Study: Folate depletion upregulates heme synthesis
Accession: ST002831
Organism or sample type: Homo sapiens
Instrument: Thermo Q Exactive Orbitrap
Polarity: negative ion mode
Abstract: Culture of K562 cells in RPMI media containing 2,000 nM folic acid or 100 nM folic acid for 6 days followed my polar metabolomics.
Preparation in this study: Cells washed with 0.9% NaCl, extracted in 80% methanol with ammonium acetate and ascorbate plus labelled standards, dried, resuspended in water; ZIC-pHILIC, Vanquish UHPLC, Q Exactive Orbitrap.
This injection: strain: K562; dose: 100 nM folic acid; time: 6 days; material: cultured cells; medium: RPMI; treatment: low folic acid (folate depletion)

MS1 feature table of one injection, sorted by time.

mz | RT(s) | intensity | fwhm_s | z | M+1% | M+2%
319.006 | 515 | 1.6e5 | 11 | - | - | -
283.029 | 515 | 1.5e5 | 7 | - | - | -
289.057 | 515 | 1.2e5 | 14 | - | - | -
382.030 | 515 | 1.1e5 | 11 | - | - | -
285.955 | 515 | 1.0e5 | 9 | - | - | -
234.061 | 515 | 9.1e4 | 11 | - | - | -
170.833 | 516 | 5.6e5 | 11 | - | - | -
201.040 | 516 | 4.6e5 | 17 | - | - | -
168.836 | 516 | 4.4e5 | 9 | - | - | -
218.067 | 516 | 4.0e5 | 13 | - | - | -
187.025 | 516 | 3.1e5 | 45 | - | - | -
291.035 | 516 | 2.4e5 | 36 | - | - | -
235.046 | 516 | 1.9e5 | 10 | - | - | -
226.035 | 516 | 1.7e5 | 5 | - | - | -
111.009 | 516 | 1.7e5 | 15 | - | - | -
272.041 | 516 | 1.7e5 | 16 | - | - | -
369.013 | 516 | 1.5e5 | 15 | - | - | -
207.051 | 516 | 1.4e5 | 30 | - | - | -
268.046 | 516 | 1.4e5 | 7 | - | - | -
168.030 | 516 | 1.4e5 | 41 | - | - | -
231.062 | 516 | 1.3e5 | 12 | - | - | -
243.062 | 516 | 1.1e5 | 6 | - | - | -
328.061 | 516 | 1.0e5 | 6 | - | - | -
335.061 | 516 | 9.9e4 | 8 | - | - | -
270.062 | 516 | 9.3e4 | 11 | - | - | -
461.004 | 516 | 9.2e4 | 6 | - | - | -
390.068 | 516 | 8.8e4 | 6 | - | - | -
321.003 | 516 | 8.7e4 | 6 | - | - | -
286.056 | 516 | 8.3e4 | 13 | - | - | -
299.052 | 516 | 7.9e4 | 11 | - | - | -
475.055 | 516 | 7.9e4 | 6 | - | - | -
258.025 | 516 | 7.7e4 | 6 | - | - | -
298.057 | 517 | 5.2e5 | 21 | - | - | -
253.035 | 517 | 1.2e5 | 15 | - | - | -
278.925 | 517 | 1.1e5 | 12 | - | - | -
259.046 | 517 | 1.1e5 | 12 | - | - | -
360.057 | 517 | 8.0e4 | 11 | - | - | -
279.019 | 517 | 7.7e4 | 15 | - | - | -
308.099 | 518 | 7.3e5 | 14 | 1 | 10 | -
211.025 | 518 | 5.2e5 | 47 | - | - | -
243.051 | 518 | 4.4e5 | 14 | 1 | 14 | -
223.046 | 518 | 4.2e5 | 18 | - | - | -
357.030 | 518 | 3.8e5 | 4 | - | - | -
325.083 | 518 | 3.4e5 | 35 | - | - | -
467.046 | 518 | 3.1e5 | 14 | 1 | 27 | -
241.035 | 518 | 2.8e5 | 10 | - | - | -
220.046 | 518 | 2.6e5 | 10 | - | - | -
156.030 | 518 | 2.2e5 | 24 | - | - | -
378.073 | 518 | 2.2e5 | 5 | - | - | -
467.102 | 518 | 2.1e5 | 5 | - | - | -
300.035 | 518 | 2.0e5 | 12 | - | - | -
154.014 | 518 | 1.9e5 | 17 | - | - | -
221.030 | 518 | 1.7e5 | 9 | - | - | -
323.062 | 518 | 1.7e5 | 5 | - | - | -
198.041 | 518 | 1.6e5 | 15 | - | - | -
184.025 | 518 | 1.6e5 | 11 | - | - | -
278.044 | 518 | 1.6e5 | 6 | - | - | -
466.105 | 518 | 1.6e5 | 5 | - | - | -
391.032 | 518 | 1.5e5 | 7 | - | - | -
284.041 | 518 | 1.4e5 | 11 | - | - | -
374.036 | 518 | 1.4e5 | 9 | - | - | -
542.099 | 518 | 1.3e5 | 16 | - | - | -
231.051 | 518 | 1.3e5 | 11 | - | - | -
242.067 | 518 | 1.2e5 | 12 | - | - | -
270.037 | 518 | 1.2e5 | 12 | - | - | -
375.093 | 518 | 1.2e5 | 14 | - | - | -
331.031 | 518 | 1.1e5 | 6 | - | - | -
214.036 | 518 | 1.1e5 | 37 | - | - | -
162.839 | 518 | 9.7e4 | 11 | - | - | -
221.067 | 518 | 8.6e4 | 15 | - | - | -
276.072 | 518 | 8.1e4 | 11 | - | - | -
314.052 | 518 | 7.5e4 | 13 | - | - | -
495.099 | 518 | 7.4e4 | 6 | - | - | -
260.078 | 518 | 7.3e4 | 4 | - | - | -
315.093 | 519 | 3.1e5 | 16 | - | - | -
243.014 | 519 | 9.5e4 | 14 | - | - | -
197.808 | 520 | 2.2e5 | 15 | - | - | -
240.015 | 520 | 2.1e5 | 20 | - | - | -
124.988 | 520 | 1.8e5 | 50 | - | - | -
194.985 | 520 | 1.8e5 | 11 | - | - | -
213.040 | 520 | 1.7e5 | 21 | - | - | -
183.030 | 520 | 1.5e5 | 19 | - | - | -
181.014 | 520 | 1.2e5 | 41 | - | - | -
364.118 | 520 | 9.8e4 | 15 | - | - | -
261.025 | 520 | 8.2e4 | 9 | - | - | -
278.931 | 520 | 7.5e4 | 6 | - | - | -
304.048 | 520 | 7.2e4 | 20 | - | - | -
255.014 | 522 | 1.8e5 | 12 | - | - | -
326.051 | 522 | 1.7e5 | 18 | - | - | -
334.991 | 522 | 1.4e5 | 10 | - | - | -
367.048 | 522 | 1.2e5 | 27 | - | - | -
261.077 | 522 | 1.0e5 | 11 | - | - | -
227.201 | 522 | 9.0e4 | 5 | - | - | -
439.148 | 523 | 4.1e5 | 15 | 1 | 28 | -
229.035 | 523 | 2.4e5 | 34 | - | - | -
408.031 | 523 | 9.1e4 | 11 | - | - | -
196.025 | 524 | 3.8e5 | 17 | - | - | -
357.049 | 524 | 3.2e5 | 20 | - | - | -
138.019 | 524 | 1.7e5 | 37 | - | - | -
188.056 | 524 | 1.5e5 | 11 | - | - | -
349.106 | 524 | 8.9e4 | 7 | - | - | -
293.049 | 525 | 5.3e5 | 12 | 1 | 14 | 1
262.074 | 525 | 3.6e5 | 11 | - | - | -
267.025 | 526 | 6.5e5 | 17 | 1 | 14 | -
392.133 | 526 | 4.4e5 | 10 | 1 | 15 | -
327.035 | 526 | 2.1e5 | 6 | - | - | -
261.061 | 526 | 2.0e5 | 16 | - | - | -
664.119 | 526 | 2.0e5 | 14 | 1 | 31 | -
391.065 | 526 | 1.2e5 | 12 | - | - | -
114.056 | 526 | 1.1e5 | 37 | - | - | -
228.015 | 526 | 1.1e5 | 24 | - | - | -
385.041 | 526 | 1.1e5 | 5 | - | - | -
248.973 | 526 | 7.4e4 | 11 | - | - | -
382.550 | 528 | 3.6e5 | 12 | 2 | 26 | -
274.076 | 528 | 1.8e5 | 12 | - | - | -
227.020 | 528 | 1.8e5 | 16 | - | - | -
289.020 | 528 | 1.7e5 | 19 | - | - | -
182.993 | 528 | 1.4e5 | 11 | - | - | -
468.104 | 528 | 1.1e5 | 10 | - | - | -
78.959 | 528 | 1.0e5 | 13 | - | - | -
152.996 | 528 | 9.1e4 | 11 | - | - | -
428.109 | 528 | 7.3e4 | 8 | - | - | -
348.057 | 530 | 2.8e5 | 36 | - | - | -
370.042 | 530 | 2.2e5 | 22 | - | - | -
516.120 | 530 | 7.2e4 | 9 | - | - | -
226.048 | 531 | 3.1e5 | 9 | - | - | -
258.061 | 531 | 3.0e5 | 11 | - | - | -
255.233 | 531 | 2.8e5 | 162 | - | - | -
88.040 | 531 | 2.6e5 | 17 | - | - | -
319.030 | 531 | 2.4e5 | 20 | 1 | 13 | -
302.051 | 531 | 2.3e5 | 26 | 1 | 16 | -
766.112 | 531 | 2.0e5 | 15 | - | - | -
101.061 | 531 | 1.1e5 | 472 | - | - | -
220.179 | 531 | 1.1e5 | 7 | - | - | -
254.697 | 531 | 1.1e5 | 14 | - | - | -
243.083 | 531 | 9.9e4 | 10 | - | - | -
243.062 | 531 | 8.1e4 | 24 | - | - | -
365.090 | 531 | 7.9e4 | 13 | - | - | -
87.045 | 531 | 7.7e4 | 56 | - | - | -
524.106 | 531 | 7.4e4 | 6 | - | - | -
171.102 | 531 | 7.2e4 | 11 | - | - | -
536.100 | 532 | 2.8e5 | 9 | 1 | 19 | -
494.096 | 532 | 1.8e5 | 12 | - | - | -
369.084 | 532 | 1.3e5 | 8 | - | - | -
381.084 | 533 | 6.7e5 | 12 | 1 | 13 | -
177.040 | 533 | 5.7e5 | 13 | - | - | -
338.078 | 533 | 4.9e5 | 8 | - | - | -
442.123 | 533 | 2.7e5 | 10 | 1 | 18 | -
98.001 | 533 | 2.5e5 | 13 | - | - | -
365.053 | 533 | 2.3e5 | 9 | - | - | -
269.014 | 533 | 2.1e5 | 13 | - | - | -
244.046 | 533 | 1.9e5 | 16 | - | - | -
411.095 | 533 | 1.5e5 | 10 | 1 | 8 | -
328.116 | 533 | 1.4e5 | 13 | - | - | -
242.979 | 533 | 1.3e5 | 13 | - | - | -
222.062 | 533 | 1.2e5 | 11 | - | - | -
243.027 | 533 | 9.9e4 | 12 | - | - | -
141.030 | 533 | 7.6e4 | 11 | - | - | -
299.020 | 534 | 2.4e5 | 10 | - | - | -
330.027 | 534 | 2.2e5 | 9 | - | - | -
101.024 | 535 | 5.8e5 | 35 | - | - | -
199.025 | 535 | 4.0e5 | 19 | - | - | -
393.030 | 535 | 3.8e5 | 9 | 1 | 11 | -
207.002 | 535 | 2.1e5 | 15 | - | - | -
166.998 | 535 | 1.8e5 | 19 | - | - | -
380.088 | 535 | 1.7e5 | 13 | - | - | -
111.020 | 535 | 1.3e5 | 19 | - | - | -
310.114 | 535 | 1.0e5 | 12 | - | - | -
417.096 | 535 | 9.2e4 | 11 | 1 | 41 | -
337.059 | 535 | 8.8e4 | 14 | - | - | -
219.051 | 535 | 7.2e4 | 32 | - | - | -
373.041 | 536 | 1.1e5 | 17 | - | - | -
351.074 | 537 | 7.6e5 | 23 | 1 | 14 | -
199.036 | 537 | 7.0e5 | 17 | - | - | -
351.093 | 537 | 2.9e5 | 12 | - | - | -
131.035 | 537 | 2.0e5 | 39 | - | - | -
145.014 | 537 | 1.9e5 | 15 | - | - | -
425.111 | 537 | 1.7e5 | 18 | - | - | -
155.046 | 537 | 1.5e5 | 17 | - | - | -
275.088 | 537 | 1.3e5 | 14 | - | - | -
301.056 | 537 | 1.3e5 | 15 | - | - | -
193.035 | 537 | 1.3e5 | 22 | - | - | -
362.036 | 537 | 1.2e5 | 12 | - | - | -
265.056 | 537 | 1.2e5 | 17 | - | - | -
293.068 | 537 | 1.1e5 | 18 | - | - | -
295.042 | 537 | 1.0e5 | 10 | - | - | -
329.015 | 537 | 9.9e4 | 16 | - | - | -
336.074 | 537 | 9.1e4 | 15 | - | - | -
175.036 | 537 | 8.8e4 | 9 | - | - | -
170.994 | 537 | 8.0e4 | 19 | - | - | -
401.056 | 538 | 1.5e5 | 19 | - | - | -
233.030 | 539 | 5.2e5 | 20 | - | - | -
344.043 | 539 | 5.0e5 | 10 | 1 | 15 | -
262.056 | 539 | 4.9e5 | 15 | 1 | 9 | -
395.100 | 539 | 4.1e5 | 11 | 1 | 13 | -
218.030 | 539 | 3.9e5 | 11 | 1 | 17 | -
227.031 | 539 | 2.2e5 | 10 | - | - | -
245.041 | 539 | 2.1e5 | 13 | - | - | -
166.054 | 539 | 2.0e5 | 62 | - | - | -
317.062 | 539 | 1.9e5 | 12 | - | - | -
333.046 | 539 | 1.9e5 | 23 | - | - | -
135.025 | 539 | 1.6e5 | 17 | - | - | -
216.051 | 539 | 1.6e5 | 28 | - | - | -
502.145 | 539 | 1.6e5 | 14 | - | - | -
307.085 | 539 | 1.1e5 | 9 | - | - | -
198.041 | 539 | 1.0e5 | 19 | - | - | -
394.104 | 539 | 1.0e5 | 10 | - | - | -
335.062 | 539 | 1.0e5 | 19 | - | - | -
264.072 | 539 | 9.9e4 | 19 | - | - | -
169.025 | 539 | 8.4e4 | 19 | - | - | -
158.534 | 539 | 7.9e4 | 17 | - | - | -
254.030 | 539 | 7.8e4 | 17 | - | - | -
175.025 | 539 | 7.8e4 | 35 | - | - | -
234.062 | 540 | 1.3e5 | 15 | - | - | -
303.035 | 540 | 8.3e4 | 17 | - | - | -
309.046 | 540 | 8.1e4 | 24 | - | - | -
503.142 | 541 | 6.0e5 | 13 | 1 | 19 | 6
197.009 | 541 | 3.6e5 | 41 | - | - | -
192.051 | 541 | 3.4e5 | 15 | - | - | -
317.051 | 541 | 3.2e5 | 15 | 1 | 12 | 10
321.083 | 541 | 2.9e5 | 10 | - | - | -
143.035 | 541 | 2.9e5 | 32 | - | - | -
189.040 | 541 | 2.8e5 | 15 | - | - | -
159.030 | 541 | 2.4e5 | 19 | - | - | -
283.029 | 541 | 2.2e5 | 15 | - | - | -
351.110 | 541 | 1.7e5 | 11 | - | - | -
237.124 | 541 | 1.5e5 | 34 | - | - | -
418.071 | 541 | 1.4e5 | 29 | - | - | -
125.024 | 541 | 1.1e5 | 35 | - | - | -
170.833 | 541 | 1.1e5 | 9 | - | - | -
287.041 | 541 | 1.0e5 | 13 | - | - | -
149.045 | 541 | 9.9e4 | 13 | - | - | -
103.004 | 541 | 9.0e4 | 19 | - | - | -
163.061 | 541 | 8.8e4 | 26 | - | - | -
235.057 | 541 | 8.5e4 | 14 | - | - | -
341.090 | 541 | 8.5e4 | 13 | - | - | -
347.074 | 541 | 8.2e4 | 11 | - | - | -
361.007 | 541 | 7.9e4 | 13 | - | - | -
319.007 | 541 | 7.8e4 | 10 | - | - | -
337.041 | 541 | 7.6e4 | 11 | - | - | -
382.042 | 541 | 7.6e4 | 14 | - | - | -
275.053 | 542 | 3.3e5 | 9 | 1 | 9 | 29
287.052 | 542 | 2.0e5 | 14 | - | - | -
179.056 | 544 | 6.5e5 | 24 | - | - | -
366.109 | 544 | 6.0e5 | 11 | - | - | -
161.045 | 544 | 5.5e5 | 15 | - | - | -
419.067 | 544 | 5.4e5 | 31 | 1 | 14 | -
263.040 | 544 | 3.4e5 | 16 | 1 | 10 | -
172.025 | 544 | 3.2e5 | 11 | - | - | -
274.020 | 544 | 2.3e5 | 9 | - | - | -
119.035 | 544 | 1.7e5 | 30 | - | - | -
547.168 | 544 | 1.6e5 | 9 | - | - | -
95.014 | 544 | 1.2e5 | 32 | - | - | -
238.035 | 544 | 1.2e5 | 16 | - | - | -
255.062 | 544 | 1.2e5 | 11 | - | - | -
511.128 | 544 | 1.2e5 | 13 | - | - | -
321.046 | 544 | 9.9e4 | 18 | - | - | -
239.077 | 544 | 9.4e4 | 11 | - | - | -
220.046 | 544 | 8.4e4 | 17 | - | - | -
377.063 | 545 | 3.1e5 | 12 | - | - | -
378.067 | 545 | 2.1e5 | 19 | - | - | -
248.041 | 545 | 2.0e5 | 15 | - | - | -
386.073 | 545 | 1.2e5 | 9 | - | - | -
396.078 | 545 | 1.2e5 | 14 | - | - | -
562.036 | 545 | 1.2e5 | 11 | 1 | 11 | -
351.057 | 545 | 1.2e5 | 14 | - | - | -
417.068 | 545 | 9.4e4 | 11 | - | - | -
375.114 | 545 | 7.9e4 | 11 | - | - | -
343.031 | 546 | 6.4e5 | 23 | 1 | 15 | -
165.019 | 546 | 6.0e5 | 17 | 1 | 11 | -
282.061 | 546 | 4.4e5 | 25 | 1 | 15 | -
171.041 | 546 | 3.5e5 | 13 | - | - | -
250.057 | 546 | 2.7e5 | 9 | - | - | -
336.057 | 546 | 2.6e5 | 11 | - | - | -
290.051 | 546 | 2.5e5 | 14 | - | - | -
249.061 | 546 | 2.5e5 | 18 | - | - | -
306.047 | 546 | 2.1e5 | 12 | - | - | -
427.126 | 546 | 1.9e5 | 10 | - | - | -
274.056 | 546 | 1.9e5 | 21 | - | - | -
246.062 | 546 | 1.7e5 | 14 | - | - | -
257.030 | 546 | 1.4e5 | 14 | - | - | -
112.004 | 546 | 1.3e5 | 19 | - | - | -
204.051 | 546 | 1.2e5 | 19 | - | - | -
115.004 | 546 | 1.1e5 | 15 | - | - | -
325.068 | 546 | 1.1e5 | 11 | - | - | -
133.014 | 546 | 1.0e5 | 11 | - | - | -
103.999 | 546 | 9.4e4 | 30 | - | - | -
258.025 | 546 | 8.8e4 | 14 | - | - | -
231.014 | 546 | 8.5e4 | 10 | - | - | -
374.073 | 546 | 7.2e4 | 30 | - | - | -
172.958 | 546 | 7.2e4 | 17 | - | - | -
282.033 | 546 | 7.2e4 | 13 | - | - | -
256.046 | 547 | 2.3e5 | 13 | - | - | -
362.073 | 547 | 2.1e5 | 13 | 1 | 15 | -
684.087 | 547 | 1.3e5 | 9 | 1 | 31 | -
276.036 | 547 | 1.2e5 | 13 | - | - | -
383.100 | 548 | 7.4e5 | 9 | 1 | 12 | -
304.067 | 548 | 5.8e5 | 12 | 1 | 13 | -
121.029 | 548 | 3.9e5 | 32 | - | - | -
303.083 | 548 | 2.5e5 | 10 | 1 | 12 | -
171.030 | 548 | 2.1e5 | 13 | - | - | -
382.104 | 548 | 2.1e5 | 9 | - | - | -
218.067 | 548 | 1.9e5 | 9 | - | - | -
373.053 | 548 | 1.9e5 | 12 | - | - | -
126.020 | 548 | 1.6e5 | 17 | - | - | -
73.569 | 548 | 1.6e5 | 13 | - | - | -
144.030 | 548 | 1.5e5 | 24 | - | - | -
427.100 | 548 | 1.5e5 | 11 | 1 | 8 | -
186.040 | 548 | 1.4e5 | 15 | - | - | -
241.012 | 548 | 1.3e5 | 10 | - | - | -
73.568 | 548 | 1.2e5 | 15 | - | - | -
257.041 | 548 | 1.2e5 | 17 | - | - | -
341.063 | 548 | 1.1e5 | 13 | - | - | -
239.065 | 548 | 1.1e5 | 4 | - | - | -
662.604 | 548 | 1.1e5 | 5 | - | - | -
261.025 | 548 | 1.0e5 | 14 | - | - | -
176.056 | 548 | 1.0e5 | 15 | - | - | -
100.040 | 548 | 1.0e5 | 13 | - | - | -
231.098 | 548 | 9.0e4 | 10 | - | - | -
321.064 | 548 | 8.8e4 | 13 | - | - | -
299.041 | 548 | 8.7e4 | 12 | - | - | -
266.088 | 548 | 8.7e4 | 15 | - | - | -
451.137 | 548 | 7.8e4 | 4 | - | - | -
385.146 | 548 | 7.7e4 | 6 | - | - | -
312.036 | 548 | 7.3e4 | 17 | - | - | -
339.093 | 548 | 7.2e4 | 34 | - | - | -
297.073 | 549 | 2.4e5 | 7 | 1 | 20 | -
247.093 | 549 | 1.0e5 | 7 | - | - | -
298.020 | 549 | 9.3e4 | 15 | - | - | -
286.057 | 549 | 9.0e4 | 18 | - | - | -
295.067 | 549 | 8.2e4 | 10 | - | - | -
339.074 | 550 | 4.8e5 | 8 | 1 | 10 | -
830.156 | 550 | 2.3e5 | 9 | - | - | -
407.094 | 550 | 2.1e5 | 13 | - | - | -
203.020 | 550 | 2.0e5 | 15 | - | - | -
168.015 | 550 | 1.8e5 | 15 | - | - | -
320.062 | 550 | 1.8e5 | 14 | - | - | -
338.078 | 550 | 1.2e5 | 6 | - | - | -
259.057 | 550 | 1.1e5 | 9 | - | - | -
200.020 | 550 | 1.0e5 | 13 | - | - | -
481.164 | 550 | 1.0e5 | 5 | - | - | -
361.069 | 550 | 8.3e4 | 5 | - | - | -
257.114 | 550 | 7.9e4 | 9 | - | - | -
364.052 | 551 | 5.6e5 | 12 | - | - | -
239.019 | 551 | 2.1e5 | 11 | - | - | -
459.169 | 551 | 1.2e5 | 7 | 1 | 35 | -
301.020 | 551 | 1.2e5 | 29 | - | - | -
282.025 | 552 | 3.4e5 | 9 | - | - | -
316.067 | 552 | 3.1e5 | 11 | 1 | 19 | -
201.019 | 552 | 2.8e5 | 13 | - | - | -
125.036 | 552 | 2.5e5 | 13 | - | - | -
374.054 | 552 | 2.5e5 | 11 | 1 | 18 | -
101.072 | 552 | 2.4e5 | 13 | - | - | -
808.174 | 552 | 2.3e5 | 9 | - | - | -
494.045 | 552 | 2.0e5 | 6 | 1 | 16 | -
313.100 | 552 | 1.8e5 | 7 | - | - | -
121.041 | 552 | 1.6e5 | 15 | - | - | -
185.042 | 552 | 1.4e5 | 11 | - | - | -
188.020 | 552 | 1.1e5 | 19 | - | - | -
590.080 | 552 | 1.1e5 | 13 | 1 | 28 | -
329.078 | 552 | 1.0e5 | 9 | 1 | 24 | -
344.062 | 552 | 9.1e4 | 28 | - | - | -
475.147 | 552 | 8.2e4 | 6 | - | - | -
354.056 | 553 | 5.1e5 | 9 | - | - | -
146.059 | 554 | 6.1e5 | 11 | - | - | -
109.041 | 554 | 5.9e5 | 11 | - | - | -
145.056 | 554 | 5.7e5 | 13 | - | - | -
849.119 | 554 | 3.6e5 | 11 | 1 | 24 | -
114.014 | 554 | 2.8e5 | 13 | - | - | -
871.099 | 554 | 1.8e5 | 9 | - | - | -
145.054 | 554 | 1.5e5 | 11 | - | - | -
216.015 | 554 | 9.5e4 | 15 | - | - | -
183.018 | 554 | 9.1e4 | 11 | - | - | -
145.071 | 554 | 8.1e4 | 9 | - | - | -
214.048 | 556 | 4.8e5 | 13 | - | - | -
541.994 | 556 | 1.3e5 | 11 | 1 | 35 | -
129.056 | 556 | 7.3e4 | 17 | - | - | -
333.001 | 558 | 4.4e5 | 11 | 1 | 8 | -
118.051 | 559 | 7.4e5 | 13 | - | - | -
186.011 | 559 | 5.7e5 | 15 | - | - | -
114.015 | 559 | 5.4e5 | 11 | - | - | -
70.030 | 559 | 5.1e5 | 11 | - | - | -
113.012 | 559 | 5.0e5 | 11 | - | - | -
114.023 | 559 | 4.2e5 | 6 | - | - | -
190.036 | 559 | 4.1e5 | 13 | - | - | -
187.002 | 559 | 4.0e5 | 15 | - | - | -
603.992 | 559 | 3.5e5 | 12 | 1 | 22 | -
597.975 | 559 | 2.4e5 | 10 | - | - | -
355.042 | 559 | 2.2e5 | 14 | - | - | -
330.027 | 559 | 2.1e5 | 14 | - | - | -
185.988 | 559 | 1.5e5 | 11 | - | - | -
126.003 | 559 | 1.4e5 | 13 | - | - | -
140.035 | 559 | 1.2e5 | 13 | - | - | -
114.026 | 559 | 1.1e5 | 15 | - | - | -
311.019 | 559 | 1.1e5 | 11 | - | - | -
170.046 | 559 | 9.7e4 | 19 | - | - | -
471.105 | 560 | 9.2e4 | 11 | 1 | 46 | -
519.999 | 560 | 8.4e4 | 9 | - | - | -
207.986 | 561 | 7.1e5 | 13 | - | - | -
98.025 | 561 | 5.8e5 | 15 | - | - | -
